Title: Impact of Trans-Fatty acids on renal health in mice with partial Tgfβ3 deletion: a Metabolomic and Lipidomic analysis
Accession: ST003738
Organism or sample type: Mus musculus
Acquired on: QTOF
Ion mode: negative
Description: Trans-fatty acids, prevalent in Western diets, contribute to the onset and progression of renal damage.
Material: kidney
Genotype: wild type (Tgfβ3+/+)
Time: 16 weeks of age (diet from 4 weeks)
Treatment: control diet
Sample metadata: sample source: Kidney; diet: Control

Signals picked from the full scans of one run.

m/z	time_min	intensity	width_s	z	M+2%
268.897	31.01	1.6e3	518	-	-
123.005	31.01	1.6e3	231	-	-
116.928	31.01	1.2e3	67	-	-
321.895	31.01	9.7e2	9	-	-
670.029	31.02	1.1e3	177	-	-
121.029	31.02	1.1e3	36	-	-
448.975	31.02	1.1e3	32	-	-
203.890	31.04	1.0e3	50	-	-
512.970	31.04	9.4e2	8	-	-
140.996	31.06	9.7e2	17	-	-
94.917	31.07	2.5e3	685	-	-
344.979	31.07	1.1e3	13	-	-
377.947	31.07	1.1e3	14	-	-
579.807	31.07	9.7e2	7	-	-
404.855	31.09	1.2e3	45	-	-
119.932	31.09	1.1e3	23	-	-
534.019	31.09	1.1e3	56	-	-
250.983	31.11	1.2e3	116	-	-
674.955	31.11	1.0e3	68	-	-
337.205	31.11	1.0e3	13	-	-
166.994	31.12	3.0e3	249	-	-
105.014	31.14	1.3e3	107	-	-
512.974	31.14	1.1e3	41	-	-
592.835	31.14	1.1e3	52	-	-
466.827	31.14	9.8e2	66	-	-
598.008	31.14	9.7e2	27	-	-
144.923	31.14	9.6e2	6	-	-
459.002	31.16	2.1e3	290	-	-
154.990	31.16	1.3e3	8	-	-
329.959	31.16	1.2e3	61	-	-
248.937	31.16	1.2e3	69	-	-
731.050	31.16	9.4e2	16	-	-
407.861	31.17	9.4e2	8	-	-
147.011	31.19	1.6e3	472	-	-
1047.936	31.21	1.4e3	374	-	-
303.882	31.21	1.2e3	68	-	-
321.895	31.21	1.1e3	18	-	-
266.152	31.21	1.1e3	10	-	-
681.058	31.21	1.0e3	126	-	-
91.022	31.21	9.8e2	98	-	-
305.914	31.21	9.7e2	33	-	-
305.864	31.22	1.7e3	19	-	-
363.927	31.22	1.2e3	74	-	-
494.872	31.22	1.1e3	66	-	-
954.103	31.24	9.4e2	190	-	-
309.858	31.26	1.2e3	271	-	-
162.933	31.26	1.1e3	66	-	-
157.931	31.27	1.3e3	75	-	-
321.890	31.27	1.3e3	13	-	-
656.031	31.29	1.3e3	188	-	-
1028.122	31.29	9.6e2	9	-	-
480.814	31.29	9.6e2	52	-	-
344.979	31.31	1.1e3	10	-	-
246.936	31.31	1.0e3	77	-	-
412.999	31.31	9.8e2	4	-	-
154.991	31.32	1.2e3	7	-	-
344.864	31.32	9.6e2	11	-	-
367.900	31.34	1.1e3	9	-	-
416.848	31.34	9.5e2	28	-	-
339.876	31.36	1.3e3	69	-	-
262.911	31.36	1.2e3	35	-	-
166.923	31.36	1.1e3	56	-	-
666.837	31.36	9.7e2	62	-	-
337.205	31.36	9.5e2	34	-	-
281.951	31.36	9.4e2	20	-	-
342.846	31.37	1.1e3	27	-	-
124.934	31.37	1.1e3	39	-	-
439.888	31.37	9.6e2	10	-	-
225.897	31.39	1.2e3	99	-	-
556.814	31.39	1.0e3	76	-	-
390.875	31.39	1.0e3	33	-	-
195.948	31.39	9.9e2	20	-	-
148.917	31.41	1.2e3	9	-	-
225.915	31.41	1.1e3	70	-	-
203.891	31.41	9.5e2	21	-	-
523.779	31.41	9.4e2	44	-	-
250.940	31.42	1.1e3	103	-	-
164.837	31.42	1.1e3	77	-	-
219.951	31.44	1.3e3	6	-	-
221.025	31.46	1.1e3	37	-	-
236.948	31.46	1.1e3	13	-	-
624.798	31.46	9.7e2	46	-	-
666.062	31.47	1.3e3	291	-	-
938.936	31.47	1.1e3	224	-	-
367.903	31.47	9.5e2	55	-	-
365.888	31.49	1.3e3	81	-	-
618.783	31.49	1.3e3	81	-	-
172.867	31.51	2.3e3	501	-	-
290.934	31.51	1.0e3	20	-	-
188.946	31.52	1.8e3	7	-	-
248.883	31.52	1.4e3	67	-	-
170.988	31.52	1.1e3	43	-	-
592.835	31.52	1.0e3	46	-	-
291.885	31.52	1.0e3	38	-	-
236.928	31.54	1.4e3	9	-	-
225.025	31.54	1.1e3	33	-	-
325.905	31.54	1.0e3	8	-	-
1045.935	31.56	9.7e2	21	-	-
217.951	31.56	9.6e2	11	-	-
385.981	31.57	3.1e3	301	-	-
150.961	31.57	1.8e3	89	-	-
226.966	31.59	2.8e3	719	-	-
341.109	31.59	1.4e3	140	-	-
166.866	31.59	1.1e3	14	-	-
88.934	31.59	1.0e3	34	-	-
482.814	31.61	1.6e3	675	-	-
219.966	31.61	1.5e3	35	-	-
344.979	31.61	1.1e3	52	-	-
171.875	31.61	1.1e3	26	-	-
384.862	31.61	1.0e3	51	-	-
233.945	31.62	1.5e3	20	-	-
178.952	31.62	1.3e3	106	-	-
117.936	31.62	1.2e3	56	-	-
291.883	31.62	1.1e3	26	-	-
256.934	31.64	1.6e3	327	-	-
119.932	31.64	1.1e3	50	-	-
188.946	31.66	1.7e3	17	-	-
91.022	31.66	1.2e3	20	-	-
444.008	31.66	9.7e2	14	-	-
188.933	31.67	2.1e3	28	-	-
296.990	31.69	1.1e3	41	-	-
624.959	31.69	1.1e3	7	-	-
191.001	31.69	9.8e2	30	-	-
308.906	31.69	9.4e2	37	-	-
321.894	31.71	1.1e3	32	-	-
376.949	31.71	1.0e3	24	-	-
278.907	31.71	9.9e2	9	-	-
295.988	31.72	1.5e3	20	-	-
828.092	31.72	9.4e2	17	-	-
219.951	31.74	1.6e3	19	-	-
270.975	31.74	1.0e3	28	-	-
451.969	31.74	9.8e2	23	-	-
305.862	31.76	1.8e3	38	-	-
814.098	31.76	1.3e3	321	-	-
148.950	31.77	1.2e3	45	-	-
181.926	31.77	1.2e3	23	-	-
329.958	31.77	1.1e3	15	-	-
211.918	31.79	2.1e3	445	-	-
204.891	31.81	1.0e3	50	-	-
879.087	31.81	9.5e2	16	-	-
116.928	31.82	1.2e3	46	-	-
295.992	31.82	1.1e3	10	-	-
143.937	31.86	2.1e3	125	-	-
404.856	31.87	1.0e3	19	-	-
1028.121	31.87	9.3e2	20	-	-
178.978	31.89	9.8e2	6	-	-
337.205	31.91	1.0e3	6	-	-
229.917	31.92	9.4e2	44	-	-
258.982	31.94	1.1e3	88	-	-
474.192	31.99	9.9e2	38	-	-
254.933	32.01	1.2e3	10	-	-
61.989	32.02	1.0e3	32	-	-
191.948	32.09	1.2e3	6	-	-
582.878	32.09	1.2e3	45	-	-
92.903	32.09	1.0e3	24	-	-
439.889	32.11	1.5e3	57	-	-
371.900	32.11	1.3e3	57	-	-
507.874	32.12	1.1e3	28	-	-
520.909	32.14	2.0e3	41	-	-
91.022	32.14	1.1e3	36	-	-
508.874	32.14	1.0e3	86	-	-
598.852	32.16	1.8e3	53	-	-
575.860	32.16	9.9e2	25	-	-
384.935	32.17	2.5e3	40	-	-
452.922	32.17	2.1e3	40	-	-
236.928	32.17	1.5e3	48	-	-
734.824	32.17	1.3e3	52	-	-
802.812	32.17	9.8e2	35	-	-
666.838	32.19	1.8e3	41	-	-
588.896	32.19	1.7e3	32	-	-
724.871	32.19	9.5e2	20	-	-
462.879	32.21	2.4e3	63	-	-
514.890	32.21	1.1e3	75	-	-
600.852	32.26	1.2e3	38	-	-
968.004	32.27	3.1e3	969	-	-
656.883	32.27	1.1e3	43	-	-
466.874	32.31	1.0e3	26	-	-
806.969	32.32	1.2e3	77	-	-
688.754	32.32	9.9e2	30	-	-
530.866	32.34	2.1e3	47	-	-
464.878	32.34	1.6e3	32	-	-
668.838	32.34	1.2e3	36	-	-
1094.928	32.34	1.0e3	99	-	-
207.919	32.34	9.7e2	6	-	-
532.865	32.36	1.3e3	35	-	-
232.891	32.36	1.2e3	42	-	-
148.917	32.37	3.2e3	31	-	-
748.778	32.37	1.2e3	28	-	-
330.897	32.39	2.3e3	32	-	-
736.823	32.39	1.0e3	26	-	-
393.894	32.39	9.5e2	51	-	-
260.916	32.41	2.5e3	33	-	-
610.807	32.41	1.8e3	30	-	-
478.828	32.41	1.4e3	33	-	-
224.996	32.41	1.1e3	38	-	-
148.940	32.44	1.4e3	34	-	-
408.843	32.44	1.3e3	31	-	-
534.863	32.44	9.5e2	33	-	-
398.886	32.46	2.1e3	28	-	-
106.927	32.46	1.6e3	22	-	-
